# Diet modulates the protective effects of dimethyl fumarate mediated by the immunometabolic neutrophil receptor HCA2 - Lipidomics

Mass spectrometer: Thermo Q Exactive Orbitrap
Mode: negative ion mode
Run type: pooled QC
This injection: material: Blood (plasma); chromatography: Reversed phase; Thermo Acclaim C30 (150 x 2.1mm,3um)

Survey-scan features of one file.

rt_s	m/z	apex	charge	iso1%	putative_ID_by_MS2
429	748.5135	3.0e6	1	42	PC 30:1, C38H74NO8P [M+HCOO]-
437	798.5296	5.8e6	1	50
437	738.5085	8.7e5	1	43
443	874.5608	1.4e7	1	54
443	588.4666	3.4e6	1	37
443	942.5481	1.6e6	1	52
443	1010.5356	1.1e6	1	50
443	814.5408	1.1e6	1	46
443	652.4561	9.7e5	1	40	LPC 24:0, C32H66NO7P [M+HCOO]-
446	824.5450	1.2e7	1	52	PC 36:5, C44H78NO8P [M+HCOO]-
446	764.5242	1.3e6	1	45
446	892.5319	1.1e6	1	55	C46H80NNaO12P-
449	774.5292	1.7e7	1	45	PC 32:2, C40H76NO8P [M+HCOO]-
449	881.5188	3.6e6	1	52
449	714.5081	3.0e6	1	42
449	842.5165	1.5e6	1	42	C42H78NNaO12P-
449	910.5039	9.4e5	1	49
452	1472.8253	1.3e6	1	89
457	733.5504	7.2e6	1	40
457	673.5286	2.8e6	1	42
457	868.5314	2.1e6	1	53	C44H80NNaO12P-
457	936.5194	1.1e6	1	59
457	836.5447	9.5e5	1	45	C46H79NO10P-
457	765.5764	9.2e5	1	45
461	800.5448	2.9e7	1	48	PC 34:3, C42H78NO8P [M+HCOO]-
461	740.5236	3.7e6	1	50	C41H76NO8P [M-H]-
463	850.5605	5.3e7	1	52
463	790.5397	4.5e6	1	52
463	918.5479	4.5e6	1	51	C48H82NNaO12P-
463	986.5350	2.2e6	1	54
463	807.5026	1.4e6	1	51	PI 32:1, C41H77O13P [M-H]-
463	1606.1028	1.4e6	1	106
463	1656.1214	1.3e6	1	96
463	736.4910	1.1e6	1	44
463	1054.5221	1.0e6	1	61
463	1674.0930	8.6e5	1	129
466	732.5633	4.4e6	-	-	C40H78NO10-
466	778.5685	2.0e6	1	51
470	925.5059	6.1e6	1	50
470	763.5605	2.2e6	1	42
470	993.4936	2.1e6	1	55
470	1061.4809	1.2e6	1	55
470	1663.0796	1.0e6	1	96
473	857.5184	7.7e7	1	50
473	1707.0643	1.3e6	1	92
476	826.5609	7.8e7	1	49
476	766.5391	8.4e6	1	51
476	894.5477	4.9e6	1	49
476	1608.1185	2.7e6	1	87
476	1639.0787	2.2e6	1	95
476	1676.1073	1.5e6	1	96
480	883.5343	3.2e7	1	52
480	951.5217	2.2e6	1	53	C48H81NaO15P-
480	962.5352	1.9e6	1	56
480	1665.0920	1.5e6	1	95
480	1030.5228	9.4e5	1	52
480	1733.0799	8.7e5	1	85
483	833.5189	2.0e7	1	47	PI 34:2, C43H79O13P [M-H]-
483	900.5761	2.8e6	1	60	PC 42:9, C50H82NO8P [M+HCOO]-
483	812.5456	2.2e6	1	59
483	762.5071	1.3e6	1	45	C43H74NO8P [M-H]-
486	901.5075	1.6e6	1	55	C44H79NaO15P-
486	716.5688	1.5e6	-	-
486	762.5741	1.0e6	1	42
489	1474.8418	2.8e6	1	82
493	859.5347	8.7e6	1	47
493	820.5143	5.4e6	1	48
493	838.5609	1.3e6	1	53	PC 37:5, C45H80NO8P [M+HCOO]-
493	927.5235	1.0e6	1	46	C46H81NaO15P-
496	800.5453	1.9e7	1	48	PC 34:3, C42H78NO8P [M+HCOO]-
496	788.5455	6.0e6	1	47
496	740.5238	2.8e6	1	41	C41H76NO8P [M-H]-
496	1173.7610	2.1e6	1	82
496	738.5087	1.7e6	1	46	PE 36:4, C41H74NO8P [M-H]-
496	868.5321	1.7e6	1	50
496	936.5201	1.1e6	1	43
496	728.5242	9.5e5	1	43	C40H76NO8P [M-H]-
499	1175.7757	8.8e6	1	78	C73H107O12-
499	986.5350	1.9e6	1	53
499	849.6136	1.4e6	-	-
499	846.5294	1.3e6	1	52
503	814.5607	2.5e6	-	-
503	1606.1018	9.4e5	1	98
506	850.5608	2.5e8	1	53
506	747.5661	1.1e8	1	46
506	687.5442	4.1e7	1	40
506	790.5389	2.3e7	1	50
506	1656.1203	1.3e7	1	100
506	1553.1248	1.3e7	1	102
506	918.5478	6.7e6	1	53	C48H82NNaO12P-
506	1450.1314	3.7e6	1	99
506	815.5555	3.3e6	-	-
506	2360.6821	3.1e6	-	-
506	864.5752	3.0e6	1	47	PC 38:6, C46H80NO8P [M+CH3COO]-
506	1724.1067	2.7e6	1	103
506	1621.1119	2.5e6	1	99
506	829.5671	2.3e6	1	30
506	2461.6656	1.7e6	1	156
506	761.5838	1.2e6	1	40
506	894.5869	1.0e6	1	47
506	2426.6616	9.3e5	1	164
508	714.5527	1.6e6	1	43	C40H77NO9 [M-H]-
508	760.5571	9.8e5	-	-
512	876.5761	4.3e7	1	56	PC 40:7, C48H82NO8P [M+HCOO]-
512	750.5292	1.2e7	1	41	C38H76NO8P [M+HCOO]-
512	816.5558	4.1e6	1	43
512	1682.1348	3.0e6	1	96
512	690.5081	2.6e6	1	41
512	1579.1420	1.6e6	1	100
512	1750.1201	8.6e5	1	96
516	796.5135	9.1e6	1	45
516	944.5637	2.0e6	1	49
519	782.6382	3.5e7	1	46
519	722.6168	8.4e6	1	44
519	753.5419	3.4e6	1	41
519	1398.8097	2.5e6	1	73
519	850.6230	2.3e6	1	42
519	836.5812	1.7e6	-	-
519	781.6320	1.4e6	-	-
519	885.5478	1.2e6	-	-
522	776.5451	5.5e7	1	47
522	716.5239	9.8e6	1	43
522	822.5297	7.3e6	1	48
522	871.5343	4.1e6	1	55	PI 37:4, C46H81O13P [M-H]-
522	844.5326	2.4e6	1	48
525	1558.1041	8.2e6	1	80
525	773.5813	3.3e6	1	42	SM 36:2;O2, C41H81N2O6P [M+HCOO]-
525	2339.6575	1.8e6	1	128
525	627.4997	1.5e6	1	42
525	1564.1982	1.1e6	1	99
525	1632.1137	1.0e6	1	86
525	902.5917	9.9e5	1	75
525	1626.0890	9.5e5	1	86
525	713.5600	9.4e5	-	-
529	826.5610	5.5e8	1	51
529	766.5390	6.8e7	1	47
529	1608.1192	5.1e7	1	105
529	762.5081	1.2e7	1	49	PE 38:6, C43H74NO8P [M-H]-
529	2389.6701	8.9e6	1	144
529	894.5475	7.4e6	1	55
529	840.5750	4.8e6	1	61
529	1676.1075	4.0e6	1	93
529	870.5865	1.8e6	1	57
529	2457.6547	1.4e6	1	132
529	767.4857	1.2e6	-	-	C42H72O10P-
529	2365.6703	1.1e6	1	114
532	740.5467	4.0e7	1	39
532	1522.1059	3.9e6	1	76
532	772.5133	3.2e6	1	55
532	2417.6924	3.1e6	1	55
532	2415.6854	2.5e6	-	-
532	739.5404	2.3e6	-	-
536	852.5757	1.5e8	1	52	PC 38:5, C46H82NO8P [M+HCOO]-
536	1634.1340	1.6e7	1	101
536	792.5561	1.2e7	1	51	C45H79NO8P-
536	698.5573	5.2e6	1	39	C40H76NO8-
536	1660.1506	4.1e6	-	-
536	788.5233	3.0e6	1	52	PE 40:7, C45H76NO8P [M-H]-
536	920.5639	2.8e6	1	45	C48H84NNaO12P-
536	1702.1221	2.1e6	-	-
536	2442.7007	1.8e6	-	-
536	866.5905	1.6e6	1	54	C48H85NO10P-
536	1549.1217	9.4e5	-	-
540	1611.1328	1.5e7	-	-
540	1584.1193	1.4e7	1	99
540	2367.6829	3.7e6	1	144
540	849.6117	1.9e6	-	-
540	1498.1043	9.8e5	-	-
540	1652.1191	8.8e5	1	110
543	802.5612	8.2e8	1	49
543	742.5394	1.2e8	1	46
543	1560.1202	1.2e8	1	96
543	2317.6711	2.0e7	1	144
543	870.5475	8.7e6	1	47
543	816.5755	7.7e6	1	45	PC 34:2, C42H80NO8P [M+CH3COO]-
543	2341.6717	3.1e6	1	145
543	743.4872	1.8e6	1	32	C40H72O10P-
543	2385.6611	1.7e6	1	138
543	257.6369	1.1e6	-	-
547	859.5338	7.6e6	1	55	PI 36:3, C45H81O13P [M-H]-
547	804.5215	5.3e6	1	57
547	802.4832	4.9e6	-	-
547	830.5348	4.7e6	1	51
547	1628.1054	4.3e6	1	117
547	798.5296	4.2e6	1	46
547	802.4990	3.9e6	-	-
547	846.5856	2.7e6	1	52
547	749.5814	1.7e6	1	40	SM 34:0;O2, C39H81N2O6P [M+HCOO]-
547	1574.1344	1.3e6	1	110
550	1586.1336	2.3e7	1	98
550	909.5498	6.8e6	1	49	PI 40:6, C49H83O13P [M-H]-
550	2343.6839	5.6e6	1	141
550	885.5492	4.8e6	1	52	PI 38:4, C47H83O13P [M-H]-
554	828.5763	1.7e8	1	52
554	738.5085	5.2e7	1	47	PE 36:4, C41H74NO8P [M-H]-
554	768.5556	2.2e7	1	39	C43H80NO8P [M-H]-
554	822.5291	7.5e6	1	43
554	2370.7053	3.5e6	1	76
554	1496.0682	1.5e6	1	88
554	806.4952	1.4e6	1	41
554	843.5953	9.7e5	1	29
554	2411.6713	9.2e5	1	152
554	834.5643	8.7e5	-	-
557	1612.1451	8.3e6	1	81
557	1654.1240	2.8e6	1	100
557	554.5153	1.6e6	1	37	C34H68NO4-
557	1522.0836	1.3e6	1	95
557	2395.7128	9.2e5	1	120
560	835.5343	9.1e6	1	52	PI 34:1, C43H81O13P [M-H]-
560	896.5638	4.7e6	1	54
560	864.5761	2.4e6	-	-	PC 39:6, C47H82NO8P [M+HCOO]-
560	1680.1384	1.5e6	1	86
560	600.5208	1.1e6	1	40
564	764.5238	1.5e7	1	45
564	780.5196	3.6e6	1	52
564	964.5508	1.3e6	1	59
564	832.5111	1.2e6	1	41	C44H76NNaO10P-
564	938.5366	1.1e6	1	53
564	761.5825	1.0e6	1	46
568	840.5761	4.0e6	-	-
568	1555.1633	2.2e6	1	100
568	1623.1491	1.0e6	1	89
568	1649.1670	9.8e5	1	82
571	797.6051	1.2e8	1	46
571	737.5836	1.6e7	1	46
571	714.5084	9.2e6	1	46	PE 34:2, C39H74NO8P [M-H]-
571	796.5992	7.0e6	-	-
571	1605.1791	4.3e6	1	95
571	1550.2083	3.4e6	1	95
571	1581.1797	3.0e6	1	102
571	866.5931	2.0e6	1	40
571	920.5641	2.0e6	1	59	C48H84NNaO12P-
571	736.5771	1.2e6	-	-
571	811.6191	1.1e6	1	43
574	852.5767	9.0e7	1	53
574	1638.1541	9.9e6	1	84
574	792.5554	8.0e6	1	52	C45H80NO8P [M-H]-
574	1693.1261	7.3e6	1	102
574	836.5814	3.1e6	1	45
574	1636.1507	2.9e6	1	122
574	1660.1536	1.4e6	1	120
574	1706.1447	1.3e6	1	83
574	1643.1088	1.2e6	1	106
574	2421.7216	9.7e5	1	150
574	2445.7225	9.2e5	1	162
574	1673.1589	8.7e5	-	-
578	885.5506	3.6e8	1	53
578	1772.1042	9.5e6	1	106
578	1669.1259	7.4e6	1	108
578	953.5377	6.5e6	1	57
578	790.5618	4.6e6	1	50
578	862.5974	1.9e6	1	46	C49H85NO9P-
578	1794.0857	1.8e6	1	102
578	2579.6582	1.1e6	1	133
578	1761.1133	9.7e5	1	82
578	1737.1123	9.3e5	1	133
578	2555.6677	9.2e5	1	158
582	878.5926	1.7e7	1	51	PC 40:6, C48H84NO8P [M+HCOO]-
582	746.5138	8.9e6	1	47
582	740.5242	6.1e6	1	43	PE 36:3, C41H76NO8P [M-H]-
582	1021.5239	1.2e6	1	41
582	1719.1432	1.1e6	1	100
585	854.5899	2.3e7	-	-
585	810.5664	6.2e6	1	54
585	946.5788	8.8e5	1	51
588	772.5298	2.1e6	1	54	C45H75NO7P-
592	861.5506	3.7e7	1	49
592	840.5771	1.2e7	1	49	C46H83NO10P-
592	851.6296	6.1e6	1	51
592	929.5386	2.6e6	1	51	C46H83NaO15P-
592	780.5557	1.2e6	1	54
595	810.5303	1.5e6	1	49
599	709.5532	6.3e6	1	43
599	764.5249	5.3e6	1	48	PE 38:5, C43H76NO8P [M-H]-
599	848.5458	1.5e6	1	55
602	873.5504	8.7e5	1	51
605	812.5827	2.0e7	1	50
605	786.5665	2.5e6	1	46
605	752.5607	2.4e6	1	44
605	880.5689	1.5e6	1	50
605	952.5515	8.7e5	-	-
608	816.5773	2.4e7	1	48	PC 35:2, C43H82NO8P [M+HCOO]-
608	838.5972	1.6e7	1	53
608	756.5557	2.7e6	1	47	C42H80NO8P [M-H]-
608	884.5642	1.9e6	-	-
608	790.5396	1.2e6	1	50	PE 40:6, C45H78NO8P [M-H]-
608	906.5832	1.2e6	1	59	C48H86NNaO11P-
612	828.5769	6.5e7	1	50
612	473.3998	2.5e7	1	34	C31H53O3-
612	722.5139	1.1e7	1	47	C41H74NO7P [M-H]-
612	768.5554	7.0e6	1	47	C43H80NO8P [M-H]-
612	896.5636	4.8e6	1	53
612	842.5915	3.1e6	1	48	PC 37:3, C45H84NO8P [M+HCOO]-
612	519.4054	2.0e6	-	-
612	964.5513	1.8e6	1	52
612	922.5793	1.7e6	-	-
612	1680.1402	1.1e6	-	-
612	790.5013	1.0e6	-	-
612	1622.1736	8.9e5	1	102
616	855.5953	1.1e7	1	32
616	748.5295	3.6e6	1	48	C43H76NO7P [M-H]-
620	946.5792	6.6e6	1	60	C50H86NNaO12P-
620	1712.1832	4.4e6	1	106
620	819.5742	4.1e6	1	29
620	1662.1687	2.7e6	1	101
620	904.6072	1.8e6	1	64
620	1014.5668	1.8e6	1	54
620	1688.1837	1.4e6	1	106
620	892.6073	1.4e6	1	47	C50H87NO10P-
620	1730.1545	1.1e6	1	103
623	878.5924	1.2e8	1	54	PC 40:6, C48H84NO8P [M+HCOO]-
623	775.5978	1.2e7	1	48	SM 36:1;O2, C41H83N2O6P [M+HCOO]-
623	887.5651	9.3e6	1	54	PI 38:3, C47H85O13P [M-H]-
623	788.5818	4.7e6	1	49
623	911.5656	4.1e6	1	57	PI 40:5, C49H85O13P [M-H]-
623	715.5757	3.2e6	1	41
623	1612.1504	2.9e6	1	94
623	582.5104	2.7e6	1	41
623	1681.1437	9.9e5	-	-
623	536.5046	9.2e5	-	-
623	773.5348	8.9e5	-	-
626	778.5611	4.6e7	1	47
626	718.5396	8.0e6	1	39
626	1452.8569	3.5e6	1	79
626	846.5476	1.6e6	-	-
626	1706.1540	1.3e6	1	93
626	815.5999	1.0e6	-	-
630	824.5446	1.2e7	1	51
630	1538.1350	4.5e6	1	89
630	1638.1655	4.1e6	1	105
630	2297.7058	1.1e6	1	132
630	1584.1196	1.0e6	1	96
630	1588.1489	9.4e5	1	90
630	2397.7310	8.9e5	1	141
634	804.5772	5.1e8	1	48
634	744.5553	7.3e7	1	45
634	1564.1517	5.5e7	1	96
634	872.5637	9.8e6	1	54
634	2323.7189	9.7e6	1	136
634	1632.1373	5.5e6	1	104
634	818.5923	4.7e6	1	52
634	698.5134	2.2e6	1	40	C39H74NO7P [M-H]-
634	2391.7057	2.1e6	1	145
634	1426.8413	2.0e6	1	89
634	848.6026	1.7e6	1	43
634	745.5034	1.2e6	1	47
634	866.5900	9.6e5	1	52
638	2349.7339	2.3e6	1	142
638	724.5294	1.8e6	1	38	C41H76NO7P [M-H]-
638	940.5511	1.1e6	1	41
638	1700.1272	1.0e6	1	84
641	1590.1665	1.1e7	1	105
641	898.5789	2.6e6	-	-
641	1658.1546	2.0e6	1	98
641	899.5697	1.4e6	-	-	PI 39:4, C48H85O13P [M-H]-
641	2417.7219	9.1e5	1	138
644	830.5922	8.2e7	1	51	PC 36:2, C44H84NO8P [M+HCOO]-
644	1478.8720	4.2e6	1	75
644	771.5745	4.0e6	-	-
644	1682.1540	2.4e6	1	89
644	2373.7348	1.6e6	1	151
644	827.6278	1.4e6	1	50	SM 40:3;O2, C45H87N2O6P [M+HCOO]-
644	2399.7479	1.3e6	1	151
648	1614.1661	1.6e7	1	105
648	880.6067	6.8e6	1	55	PC 40:5, C48H86NO8P [M+HCOO]-
648	800.5456	5.9e6	1	47
648	790.5404	4.2e6	1	58	PE 40:6, C45H78NO8P [M-H]-
648	2423.7480	2.7e6	1	149
648	2449.7634	2.0e6	1	142
648	838.5962	1.5e6	1	54
648	801.6106	1.2e6	1	43	C43H85N2O6P [M+HCOO]-
651	854.5928	5.0e8	1	53	PC 38:4, C46H84NO8P [M+HCOO]-
651	1664.1841	4.7e7	1	105
651	794.5712	4.5e7	1	49
651	922.5794	1.2e7	1	56	C48H86NNaO12P-
651	2473.7634	6.7e6	1	157
651	1732.1696	5.2e6	1	104
651	868.6066	4.8e6	1	51	PC 38:4, C46H84NO8P [M+CH3COO]-
651	844.5641	1.6e6	1	52
651	2541.7483	1.5e6	1	163
651	898.6182	1.4e6	1	60
651	1690.1986	1.3e6	1	96
655	832.5516	2.9e6	1	53
655	1800.1566	1.4e6	1	105
655	864.6114	9.4e5	1	42
658	748.5301	2.4e6	1	48	C43H76NO7P [M-H]-
658	990.5667	2.2e6	1	57
658	1452.8562	1.6e6	1	72
658	726.5903	8.8e5	-	-
661	887.5655	3.5e7	1	54	PI 38:3, C47H85O13P [M-H]-
661	1708.1699	2.4e6	1	90
661	853.6451	2.3e6	-	-
661	1698.1631	1.5e6	-	-
661	955.5521	1.2e6	-	-
661	2494.7486	1.1e6	1	83
664	1640.1828	1.1e7	1	106
664	1673.1575	3.8e6	1	97
664	2426.7673	3.5e6	1	105
664	716.5237	2.4e6	1	48
664	1590.1680	1.8e6	1	84
